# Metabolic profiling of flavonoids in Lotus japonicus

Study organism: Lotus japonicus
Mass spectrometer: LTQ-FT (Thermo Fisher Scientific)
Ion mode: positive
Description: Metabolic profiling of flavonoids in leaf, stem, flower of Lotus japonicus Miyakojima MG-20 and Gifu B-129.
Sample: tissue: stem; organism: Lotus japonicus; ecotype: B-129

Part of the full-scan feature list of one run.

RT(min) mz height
55.65 578.3109 2.4e4
55.67 376.0367 6.3e4
55.70 812.9645 3.7e4
55.70 611.2865 3.5e4
55.71 550.8475 3.4e4
55.71 1361.7568 2.8e4
55.71 309.9973 1.8e4
55.72 405.2072 2.5e4
55.72 1360.7536 2.1e4
55.72 304.6402 1.8e4
55.76 307.9994 7.9e4
55.76 816.9615 3.4e4
55.81 405.4584 1.8e4
55.85 1361.2564 3.9e4
55.85 1102.6572 2.5e4
55.87 812.9685 3.2e4
55.87 540.6126 2.2e4
55.89 405.4575 1.8e4
55.90 1123.6288 2.9e4
55.91 304.6403 1.9e4
55.93 405.2073 2.3e4
55.97 304.6405 1.9e4
55.99 405.4578 1.9e4
56.00 478.9856 9.3e4
56.00 818.9073 4.3e4
56.00 380.0330 2.0e4
56.00 308.0004 2.2e4
56.02 815.9672 1.8e4
56.03 405.2066 2.4e4
56.04 817.0217 5.2e4
56.04 378.0362 4.9e4
56.08 550.8482 2.8e4
56.08 308.0005 2.2e4
56.10 405.2070 2.6e4
56.10 405.4580 1.9e4
56.11 814.9631 1.0e5
56.11 818.9620 7.0e4
56.11 1123.6295 5.0e4
56.11 611.2876 3.9e4
56.11 309.9974 1.9e4
56.11 304.6400 1.8e4
56.12 480.9841 8.6e4
56.15 380.0335 2.0e4
56.22 550.8475 2.8e4
56.24 405.2070 2.3e4
56.26 551.3306 4.1e4
56.28 304.6405 2.4e4
56.28 308.0002 2.1e4
56.31 582.3082 4.4e4
56.31 815.9662 1.9e4
56.33 309.9973 1.9e4
56.34 482.9829 5.3e4
56.35 550.8476 3.0e4
56.36 819.0016 5.1e4
56.36 1123.6379 4.5e4
56.36 551.8536 2.1e4
56.37 814.9598 6.7e4
56.37 818.9638 5.0e4
56.38 405.4581 2.0e4
56.40 478.9845 8.8e4
56.42 815.9607 3.4e4
56.42 481.9827 3.3e4
56.45 814.9653 8.9e4
56.48 378.0349 5.9e4
56.49 405.4573 2.0e4
56.50 578.3125 2.0e4
56.58 482.9803 5.9e4
56.59 1123.6247 3.4e4
56.61 376.0376 1.6e4
56.63 309.9973 2.0e4
56.65 308.0019 8.8e4
56.65 814.9655 5.9e4
56.69 1361.2562 2.6e4
56.72 818.9635 3.5e4
56.72 1123.6406 2.2e4
56.72 309.9974 2.3e4
56.73 1165.5627 5.0e4
56.74 550.8477 3.4e4
56.74 1102.6570 2.5e4
56.78 610.2688 9.4e4
56.78 814.9656 5.7e4
56.78 818.9091 4.3e4
56.78 817.9644 2.7e4
56.86 550.8480 2.6e4
56.86 308.0005 2.1e4
56.87 816.9637 9.4e4
56.87 815.9632 3.5e4
56.87 481.9859 3.4e4
56.91 405.4573 2.1e4
56.92 818.9806 9.8e4
56.92 812.9696 5.0e4
